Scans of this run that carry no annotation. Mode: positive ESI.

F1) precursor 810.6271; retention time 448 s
strong [> 33 %]: m/z 184.0731
medium [8–33 %]: m/z 207.9985, 627.5303
weak [≤ 8 %]: m/z 337.2790, 339.2875, 340.2937, 341.3053, 605.5475, 628.5333, 808.5783

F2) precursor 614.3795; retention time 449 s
strong [> 33 %]: m/z 138.0569, 168.0642, 264.2686, 502.4969, 520.5046
medium [8–33 %]: m/z 186.0736, 204.0879, 366.1363, 503.5025, 521.5042

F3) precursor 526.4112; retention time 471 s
strong [> 33 %]: m/z 255.2299, 312.2877
medium [8–33 %]: m/z 123.1207, 313.2902, 338.2999, 341.3021, 526.4109
weak [≤ 8 %]: m/z 102.0958, 115.0428, 184.0759

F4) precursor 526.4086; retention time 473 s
strong [> 33 %]: m/z 312.2874
medium [8–33 %]: m/z 123.1199, 255.2319, 313.2953, 338.3038
weak [≤ 8 %]: m/z 102.0938, 155.0116, 256.2307, 341.3064, 526.4076

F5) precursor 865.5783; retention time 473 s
strong [> 33 %]: m/z 184.0723, 603.5333, 604.5422, 605.5487
medium [8–33 %]: m/z 204.0882, 247.2485, 390.3036, 601.5184, 606.5495, 845.6168

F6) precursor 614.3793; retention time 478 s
strong [> 33 %]: m/z 138.0568, 168.0661, 264.2687, 520.5038
medium [8–33 %]: m/z 139.0621, 186.0794, 204.0869, 265.2749, 366.1368, 502.4964

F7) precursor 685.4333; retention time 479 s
strong [> 33 %]: m/z 184.0737, 685.4398
medium [8–33 %]: m/z 125.0010, 264.2646
weak [≤ 8 %]: m/z 191.0675, 222.0190, 240.2531, 288.1848, 591.1548, 609.3839

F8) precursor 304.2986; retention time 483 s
strong [> 33 %]: m/z 80.0556, 304.2962
medium [8–33 %]: m/z 97.0703
weak [≤ 8 %]: m/z 80.0825, 89.9531, 91.0561, 93.0750, 157.0981, 215.0469

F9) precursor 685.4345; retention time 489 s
strong [> 33 %]: m/z 184.0739, 685.4294
weak [≤ 8 %]: m/z 125.0049, 264.2653, 307.1161, 325.1348, 325.1961, 325.2695, 352.1739, 490.3645

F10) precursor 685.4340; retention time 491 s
strong [> 33 %]: m/z 184.0737, 685.4349
weak [≤ 8 %]: m/z 187.0921, 201.1700, 231.1025, 252.1953, 313.1765, 383.2245, 452.2220, 665.4401

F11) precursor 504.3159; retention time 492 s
strong [> 33 %]: m/z 319.1097, 375.1705
medium [8–33 %]: m/z 263.0436, 307.1406, 320.1100, 376.1720, 431.2307, 488.2928
weak [≤ 8 %]: m/z 304.1302, 487.2972

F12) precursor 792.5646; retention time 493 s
strong [> 33 %]: m/z 184.0744, 605.5471, 606.5511
medium [8–33 %]: m/z 607.5543
weak [≤ 8 %]: m/z 185.0782, 265.2528, 339.2893, 603.5326, 604.5380, 608.5552

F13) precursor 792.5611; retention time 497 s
strong [> 33 %]: m/z 184.0740, 605.5475, 606.5511
medium [8–33 %]: m/z 607.5566
weak [≤ 8 %]: m/z 185.0765, 265.2519, 267.2640, 339.2868, 603.5346, 604.5358

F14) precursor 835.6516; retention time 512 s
strong [> 33 %]: m/z 184.0733, 651.5370
medium [8–33 %]: m/z 341.3133, 363.2861, 474.3691, 577.5214, 652.5325, 653.5421, 747.4865, 776.5938

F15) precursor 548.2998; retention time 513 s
strong [> 33 %]: m/z 119.0882
medium [8–33 %]: m/z 120.0917, 133.0676, 263.1258
weak [≤ 8 %]: m/z 107.0892, 135.0835, 177.0925, 264.1325, 397.1985, 411.1760

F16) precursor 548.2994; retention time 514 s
strong [> 33 %]: m/z 119.0878, 374.3739
medium [8–33 %]: m/z 111.0477, 120.0925, 133.0671, 263.1250, 375.3850, 392.3867, 393.3918, 472.3529

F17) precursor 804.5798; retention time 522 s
strong [> 33 %]: m/z 184.0737
medium [8–33 %]: m/z 185.0776
weak [≤ 8 %]: m/z 186.0844, 268.2287, 390.3084, 605.5482, 625.5168, 663.5635, 800.6533, 802.6537

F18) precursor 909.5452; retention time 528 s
strong [> 33 %]: m/z 184.0738, 283.0179
medium [8–33 %]: m/z 95.0539, 629.5465, 631.5770, 649.5250, 705.4297, 906.7123, 907.5252, 909.5352

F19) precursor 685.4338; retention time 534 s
strong [> 33 %]: m/z 685.4353
weak [≤ 8 %]: m/z 118.0895, 184.0756, 194.0931, 264.2990, 338.1902, 552.3417, 553.3251, 609.4097, 610.4164

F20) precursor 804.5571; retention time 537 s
strong [> 33 %]: m/z 184.0737
medium [8–33 %]: m/z 146.9850, 185.0756, 749.5035, 804.5519
weak [≤ 8 %]: m/z 605.5511, 621.4820, 625.5146, 745.4757, 802.6409

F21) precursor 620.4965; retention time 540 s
strong [> 33 %]: m/z 104.1127, 115.0749, 184.0722, 279.1945, 291.1190, 335.1585, 617.4102, 620.4901
medium [8–33 %]: m/z 111.1198, 268.9636

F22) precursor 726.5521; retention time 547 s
strong [> 33 %]: m/z 337.2708, 339.2882, 542.4887, 666.4810
medium [8–33 %]: m/z 146.9819, 184.0739, 338.2729, 543.4929, 667.4835, 726.5542

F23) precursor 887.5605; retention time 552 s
strong [> 33 %]: m/z 184.0744, 627.5302
medium [8–33 %]: m/z 115.0777, 283.0164, 341.1608, 341.3036, 615.7159, 628.5413, 629.5491, 630.5449

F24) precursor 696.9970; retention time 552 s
strong [> 33 %]: m/z 184.0750, 337.2752, 364.2649
medium [8–33 %]: m/z 155.0102, 175.1288, 233.1803, 279.2776, 337.3121, 559.5055, 694.5360

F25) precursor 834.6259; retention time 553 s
strong [> 33 %]: m/z 184.0744
medium [8–33 %]: m/z 185.0773, 208.0037, 361.2730, 575.5027, 651.5356, 652.5995, 774.5742, 777.6437, 832.5984

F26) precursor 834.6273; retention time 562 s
strong [> 33 %]: m/z 184.0732
medium [8–33 %]: m/z 185.0772, 361.2676, 651.5329
weak [≤ 8 %]: m/z 146.9836, 207.9970, 652.5942, 776.6085, 777.5866, 832.5818

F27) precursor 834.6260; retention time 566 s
strong [> 33 %]: m/z 184.0724
medium [8–33 %]: m/z 185.0781, 361.2722, 362.2757, 651.5424, 776.5833
weak [≤ 8 %]: m/z 86.1005, 110.0220, 652.5387, 695.6274

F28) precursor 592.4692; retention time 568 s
strong [> 33 %]: m/z 104.1102, 184.0736, 592.4642
medium [8–33 %]: m/z 86.1003, 105.1137, 125.0026, 240.1008
weak [≤ 8 %]: m/z 106.1267, 125.0297, 589.5703

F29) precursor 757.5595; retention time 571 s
strong [> 33 %]: m/z 184.0748
medium [8–33 %]: m/z 339.2889, 363.2875, 613.5626, 614.5529, 754.5701, 757.5567
weak [≤ 8 %]: m/z 362.2715, 364.2918, 392.2876

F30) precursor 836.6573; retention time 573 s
strong [> 33 %]: m/z 184.0739
medium [8–33 %]: m/z 124.0210, 185.0750, 361.2703, 389.3089, 651.5350, 653.5605, 696.6184, 776.5916, 777.5988

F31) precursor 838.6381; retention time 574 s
strong [> 33 %]: m/z 184.0729
medium [8–33 %]: m/z 207.9980, 575.4944, 651.5330, 651.5674, 652.5315, 653.5554, 655.5706, 777.5897, 836.6729

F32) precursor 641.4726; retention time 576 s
strong [> 33 %]: m/z 234.1504, 280.1515
medium [8–33 %]: m/z 195.1437, 207.1328, 262.1380, 263.1429, 281.1653, 298.2073, 477.3097, 478.3219

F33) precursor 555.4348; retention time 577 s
strong [> 33 %]: m/z 181.1223, 236.1262
medium [8–33 %]: m/z 177.1078, 206.1179, 208.1350, 234.1124, 237.1296, 252.1265, 253.1240, 254.1373

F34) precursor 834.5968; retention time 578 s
strong [> 33 %]: m/z 184.0745, 236.2359, 264.2679, 492.4781
medium [8–33 %]: m/z 237.2371, 474.4666, 493.4837, 651.5281, 816.5766, 817.5924

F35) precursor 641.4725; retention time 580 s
strong [> 33 %]: m/z 280.1525, 298.1651
medium [8–33 %]: m/z 188.1437, 216.1403, 217.1383, 234.1549, 244.1350, 262.1450, 281.1614, 299.1698

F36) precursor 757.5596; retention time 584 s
strong [> 33 %]: m/z 184.0743
medium [8–33 %]: m/z 339.2912, 363.2848, 392.2969, 613.5530, 614.5615, 615.5744, 757.5527
weak [≤ 8 %]: m/z 337.2712, 362.2722

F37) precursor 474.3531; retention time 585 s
strong [> 33 %]: m/z 305.1299, 361.1967, 474.3514
medium [8–33 %]: m/z 153.0649, 161.1337, 249.0659, 250.0958, 306.1285, 362.1931, 362.2328

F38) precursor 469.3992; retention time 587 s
strong [> 33 %]: m/z 136.1147, 228.1227, 305.1293, 361.1921
medium [8–33 %]: m/z 150.0968, 168.1053, 182.1167, 190.0864, 210.1134, 229.1275

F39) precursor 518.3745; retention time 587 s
strong [> 33 %]: m/z 361.1900
medium [8–33 %]: m/z 305.1335, 362.1949, 417.2552, 418.2527, 473.3204
weak [≤ 8 %]: m/z 184.0724, 249.0648, 306.1342, 474.3116

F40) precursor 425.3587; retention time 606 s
strong [> 33 %]: m/z 425.3582
medium [8–33 %]: m/z 98.9897, 203.1759, 279.1974, 408.3657, 423.2324
weak [≤ 8 %]: m/z 123.0835, 149.0236, 363.2170, 373.1043

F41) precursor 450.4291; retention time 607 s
strong [> 33 %]: m/z 102.0944, 311.2967, 368.3487
medium [8–33 %]: m/z 84.0852, 267.0849, 369.3505, 370.3601
weak [≤ 8 %]: m/z 193.0812, 195.1372, 312.3008

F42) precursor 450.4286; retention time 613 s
strong [> 33 %]: m/z 102.0935, 311.2940, 368.3507
medium [8–33 %]: m/z 312.2975, 369.3562
weak [≤ 8 %]: m/z 95.0922, 213.1390, 249.1548, 335.2153, 448.3424

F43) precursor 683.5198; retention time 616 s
strong [> 33 %]: m/z 308.1478
medium [8–33 %]: m/z 218.1551, 234.1495, 244.1339, 251.0916, 263.1463, 288.1227, 290.1391, 309.1502, 326.1581

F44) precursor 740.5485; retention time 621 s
strong [> 33 %]: m/z 184.0747, 603.5333
medium [8–33 %]: m/z 146.9810, 681.4555, 681.4910, 740.5554
weak [≤ 8 %]: m/z 361.2722, 537.5224, 603.4615, 683.5071

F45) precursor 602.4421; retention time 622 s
strong [> 33 %]: m/z 602.4398
medium [8–33 %]: m/z 149.1375, 266.1244, 378.1854, 488.2898, 489.3046, 490.3118, 491.3175, 600.4217
weak [≤ 8 %]: m/z 379.1895

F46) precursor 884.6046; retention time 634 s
strong [> 33 %]: m/z 884.6061
medium [8–33 %]: m/z 546.5253, 882.5482
weak [≤ 8 %]: m/z 121.0635, 184.0746, 565.3109

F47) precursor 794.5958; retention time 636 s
strong [> 33 %]: m/z 184.0731
medium [8–33 %]: m/z 605.5577, 606.5446, 735.5321, 794.5909
weak [≤ 8 %]: m/z 120.9644, 186.0792, 189.1665, 195.1256, 733.5097

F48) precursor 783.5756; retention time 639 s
strong [> 33 %]: m/z 184.0736
medium [8–33 %]: m/z 389.2997, 783.5798
weak [≤ 8 %]: m/z 95.0930, 185.0776, 337.2689, 390.3083, 392.3382, 600.4893, 727.5635

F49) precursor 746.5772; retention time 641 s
strong [> 33 %]: m/z 184.0741
medium [8–33 %]: m/z 185.0752, 605.5499, 606.5538
weak [≤ 8 %]: m/z 86.1049, 265.2552, 603.5317, 604.5373, 607.5631, 744.5942

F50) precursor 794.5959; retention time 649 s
strong [> 33 %]: m/z 184.0736
medium [8–33 %]: m/z 125.0012, 791.5334, 792.5779, 794.6065
weak [≤ 8 %]: m/z 146.9859, 186.0789, 311.3007, 607.5362, 655.4823

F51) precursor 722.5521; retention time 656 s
strong [> 33 %]: m/z 184.0753, 722.5508
weak [≤ 8 %]: m/z 184.1186, 185.0756, 196.0728, 255.2294, 279.2663, 540.4673, 561.5110, 664.4562

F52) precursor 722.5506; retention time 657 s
strong [> 33 %]: m/z 722.5506
medium [8–33 %]: m/z 184.0741
weak [≤ 8 %]: m/z 86.1031, 96.0941, 164.0107, 240.2106, 284.2893, 422.2259, 542.4802, 720.5897

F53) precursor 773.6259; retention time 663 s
strong [> 33 %]: m/z 184.0740
medium [8–33 %]: m/z 164.0096, 185.0779, 385.2818, 731.4932, 732.5029
weak [≤ 8 %]: m/z 145.9996, 463.2089, 634.5320, 770.5250

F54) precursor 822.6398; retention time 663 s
strong [> 33 %]: m/z 184.0725
medium [8–33 %]: m/z 164.0091, 761.5568, 819.6104, 820.5295, 820.6300
weak [≤ 8 %]: m/z 185.0767, 695.4725, 759.5313, 763.5569

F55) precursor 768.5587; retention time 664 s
strong [> 33 %]: m/z 184.0757
medium [8–33 %]: m/z 146.9825, 164.0103, 605.5466, 627.5381, 628.5382, 766.5728, 768.5539
weak [≤ 8 %]: m/z 629.5468, 727.4699

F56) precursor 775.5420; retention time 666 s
strong [> 33 %]: m/z 184.0745
medium [8–33 %]: m/z 385.2719, 731.4955, 732.5002
weak [≤ 8 %]: m/z 164.0089, 392.3015, 463.2175, 611.5429, 633.5269, 634.5208

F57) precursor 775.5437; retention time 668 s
strong [> 33 %]: m/z 184.0741
medium [8–33 %]: m/z 164.0109, 185.0772, 361.2685, 385.2737, 633.5149, 634.5134, 731.4941, 732.5070, 775.5385

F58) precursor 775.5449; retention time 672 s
strong [> 33 %]: m/z 184.0748
medium [8–33 %]: m/z 164.0069, 385.2659, 731.4987, 732.5012, 775.5414
weak [≤ 8 %]: m/z 307.2955, 387.2865, 597.4848, 637.5560

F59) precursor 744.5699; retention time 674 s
strong [> 33 %]: m/z 184.0735, 605.5496
medium [8–33 %]: m/z 603.5343, 604.5328
weak [≤ 8 %]: m/z 184.1031, 185.0796, 265.2559, 385.2708, 606.5500, 684.5129

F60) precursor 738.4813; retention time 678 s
strong [> 33 %]: m/z 184.0734, 738.4790
medium [8–33 %]: m/z 234.1626, 262.1507, 308.1528, 442.2455
weak [≤ 8 %]: m/z 209.0749, 223.1673, 241.1082, 363.1714

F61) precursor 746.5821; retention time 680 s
strong [> 33 %]: m/z 184.0746, 605.5468
medium [8–33 %]: m/z 185.0795, 385.2769, 603.5327, 606.5446, 607.5616, 744.5411, 744.6042
weak [≤ 8 %]: m/z 684.5132

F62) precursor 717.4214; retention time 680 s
strong [> 33 %]: m/z 184.0746
medium [8–33 %]: m/z 497.2804, 498.2790, 577.5255, 717.4246
weak [≤ 8 %]: m/z 137.1036, 185.0688, 331.1731, 363.1695, 364.1651

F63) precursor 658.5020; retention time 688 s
strong [> 33 %]: m/z 658.4988
medium [8–33 %]: m/z 544.3498, 546.3831, 656.4875
weak [≤ 8 %]: m/z 123.0456, 181.0778, 369.2310, 395.1779, 432.2353, 434.2450

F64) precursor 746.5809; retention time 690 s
strong [> 33 %]: m/z 184.0741
medium [8–33 %]: m/z 185.0833, 265.2578, 385.2724, 386.2816, 603.5374, 604.5291, 605.5526, 606.5494, 744.5358

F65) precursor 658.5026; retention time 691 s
strong [> 33 %]: m/z 658.5050
medium [8–33 %]: m/z 127.1141, 269.2492, 546.3821, 655.5249, 656.4810
weak [≤ 8 %]: m/z 141.0814, 251.2036, 434.2499, 547.3675

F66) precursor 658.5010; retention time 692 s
strong [> 33 %]: m/z 658.5009
medium [8–33 %]: m/z 283.1336, 546.3641
weak [≤ 8 %]: m/z 150.0691, 235.1378, 255.2445, 341.1157, 434.2525, 471.2189, 547.3725

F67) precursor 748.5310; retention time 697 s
strong [> 33 %]: m/z 184.0754, 361.2723, 605.5525
medium [8–33 %]: m/z 164.0121, 185.0781, 385.2806, 566.5545, 604.5303, 606.5544, 707.4944

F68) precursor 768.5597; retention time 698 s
strong [> 33 %]: m/z 184.0730
medium [8–33 %]: m/z 146.9844, 164.0138, 185.0753, 627.5305, 628.5344, 707.5021, 709.5128, 725.5028, 766.5627

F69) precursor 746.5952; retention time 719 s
strong [> 33 %]: m/z 184.0738, 605.5484
medium [8–33 %]: m/z 265.2502, 267.2703, 341.2924, 361.2763, 385.2717, 603.5337, 606.5662, 607.5409

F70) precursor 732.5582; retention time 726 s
strong [> 33 %]: m/z 184.0717
medium [8–33 %]: m/z 93.0746, 264.2791, 265.2764, 291.1523, 337.2697, 339.2903, 545.4597, 590.5610
weak [≤ 8 %]: m/z 589.5447

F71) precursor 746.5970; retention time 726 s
strong [> 33 %]: m/z 184.0751
medium [8–33 %]: m/z 123.0410, 265.2558, 385.2739, 603.5434, 604.5461, 605.5519, 606.5571, 707.4911
weak [≤ 8 %]: m/z 746.6052

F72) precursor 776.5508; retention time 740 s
strong [> 33 %]: m/z 164.0085, 184.0732, 731.4976, 774.5348
medium [8–33 %]: m/z 185.0773, 195.0094, 307.2967, 597.4825, 633.5327, 732.4944

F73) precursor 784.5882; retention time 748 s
strong [> 33 %]: m/z 184.0744
medium [8–33 %]: m/z 784.5998
weak [≤ 8 %]: m/z 146.9846, 164.9987, 185.0789, 246.1428, 313.1313, 392.2090, 580.5471, 601.5267

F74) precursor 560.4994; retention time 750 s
strong [> 33 %]: m/z 560.5038
weak [≤ 8 %]: m/z 199.1404, 237.1059, 263.1556, 377.1822, 423.2323, 511.3523, 557.2935, 558.3793

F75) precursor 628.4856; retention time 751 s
strong [> 33 %]: m/z 560.4964, 561.4986
medium [8–33 %]: m/z 121.1067, 137.0969, 153.0602, 197.0774, 237.1152, 339.1519, 562.5131, 563.5112

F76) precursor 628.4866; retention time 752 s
strong [> 33 %]: m/z 560.5004
medium [8–33 %]: m/z 123.0432, 223.0842, 255.1224, 279.1489, 561.4936, 561.5256
weak [≤ 8 %]: m/z 383.1677, 479.3227, 505.5441

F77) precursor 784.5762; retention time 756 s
strong [> 33 %]: m/z 184.0749
medium [8–33 %]: m/z 185.0763, 392.1985, 780.5293, 782.5544, 784.5811
weak [≤ 8 %]: m/z 152.1504, 225.0622, 597.4862, 781.5482

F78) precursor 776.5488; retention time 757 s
strong [> 33 %]: m/z 184.0737, 731.4984, 774.5379
medium [8–33 %]: m/z 164.0109, 203.1840, 491.2544, 732.4919, 735.5247, 774.6342, 776.5551

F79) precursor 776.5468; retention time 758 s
strong [> 33 %]: m/z 184.0759, 774.5387
medium [8–33 %]: m/z 164.0103, 307.2996, 385.2693, 387.2908, 597.4835, 611.5381, 731.4999, 732.5016

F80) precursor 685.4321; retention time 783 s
strong [> 33 %]: m/z 685.4312
weak [≤ 8 %]: m/z 107.0130, 109.1037, 251.1195, 307.2610, 317.2046, 384.1680, 495.2622, 496.2704, 552.3278

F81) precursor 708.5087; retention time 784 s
strong [> 33 %]: m/z 495.2632, 551.3267, 607.3859, 608.3934, 663.4526
medium [8–33 %]: m/z 184.0719, 496.2670, 552.3279, 553.3302, 664.4631

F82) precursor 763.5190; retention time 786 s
strong [> 33 %]: m/z 101.0733, 184.0737
medium [8–33 %]: m/z 100.1127
weak [≤ 8 %]: m/z 104.1104, 146.9825, 164.0098, 185.0795, 253.1052, 390.3193, 577.5176

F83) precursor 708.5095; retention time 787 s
strong [> 33 %]: m/z 184.0758, 495.2632, 496.2692, 551.3250, 607.3887, 608.3911, 663.4502
medium [8–33 %]: m/z 552.3345, 609.3973, 664.4555

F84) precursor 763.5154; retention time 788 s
strong [> 33 %]: m/z 101.0744, 184.0749
medium [8–33 %]: m/z 185.0792, 577.5175
weak [≤ 8 %]: m/z 120.9689, 145.9980, 341.2988, 578.5128, 625.5193, 707.4985

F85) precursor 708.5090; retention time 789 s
strong [> 33 %]: m/z 495.2638, 551.3277, 607.3876, 608.3934, 663.4496
medium [8–33 %]: m/z 184.0727, 552.3318, 609.3896, 664.4557, 665.4601

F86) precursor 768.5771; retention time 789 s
strong [> 33 %]: m/z 184.0730
medium [8–33 %]: m/z 146.9809, 164.0106, 627.5441, 629.5497, 709.5063, 710.5167, 768.5884
weak [≤ 8 %]: m/z 707.5012, 766.5658

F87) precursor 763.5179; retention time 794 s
strong [> 33 %]: m/z 101.0747, 184.0739
medium [8–33 %]: m/z 185.0785
weak [≤ 8 %]: m/z 97.0780, 100.1162, 102.0772, 186.0741, 577.5162, 578.5209, 663.4582

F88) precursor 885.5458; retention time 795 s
strong [> 33 %]: m/z 184.0744, 283.0191, 627.5276, 885.5498
medium [8–33 %]: m/z 341.3022, 603.5309, 604.5364, 605.5406, 606.5541, 628.5373

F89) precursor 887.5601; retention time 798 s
strong [> 33 %]: m/z 283.0174, 341.3031, 627.5306, 628.5447, 885.5428
medium [8–33 %]: m/z 184.0743, 284.0183, 603.5383, 605.5602, 629.5457

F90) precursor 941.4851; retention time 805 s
strong [> 33 %]: m/z 359.1644, 495.1631
medium [8–33 %]: m/z 357.1907, 360.1694, 361.1792, 496.1581, 637.2440, 658.2141, 699.4604, 941.4928

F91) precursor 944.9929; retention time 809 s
strong [> 33 %]: m/z 941.4853, 944.9797
medium [8–33 %]: m/z 345.9413, 479.7584, 605.5469, 686.9731, 733.0779, 802.1105, 861.1096, 940.4789

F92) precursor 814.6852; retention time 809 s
strong [> 33 %]: m/z 184.0746
medium [8–33 %]: m/z 207.9995, 366.1391, 605.5486, 627.5304, 628.5287, 629.5422, 802.9513, 811.6494, 814.6879

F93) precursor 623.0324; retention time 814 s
strong [> 33 %]: m/z 540.0091, 623.0287
medium [8–33 %]: m/z 136.0792, 224.1066, 361.8397, 365.1863, 370.7478, 416.9600, 478.0019, 595.1751

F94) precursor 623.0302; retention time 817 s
strong [> 33 %]: m/z 477.9813, 540.0032, 623.0210
medium [8–33 %]: m/z 226.1222, 245.9425, 415.9693, 475.9933, 479.8788, 519.1477, 558.0198

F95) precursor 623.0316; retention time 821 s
strong [> 33 %]: m/z 477.9901, 540.0055, 623.0281
medium [8–33 %]: m/z 269.9371, 289.9393, 393.9666, 413.9756, 455.9866, 475.9903, 558.0110

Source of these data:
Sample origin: Homo sapiens
Mass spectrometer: maXis
Study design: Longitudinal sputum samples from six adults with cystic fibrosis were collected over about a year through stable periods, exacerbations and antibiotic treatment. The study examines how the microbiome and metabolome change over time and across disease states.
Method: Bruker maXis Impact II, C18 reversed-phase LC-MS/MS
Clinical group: cystic fibrosis
Material: sputum
Extract: ethyl acetate and methanol
Dataset: Longitudinal CF Sputum Samples
Accession: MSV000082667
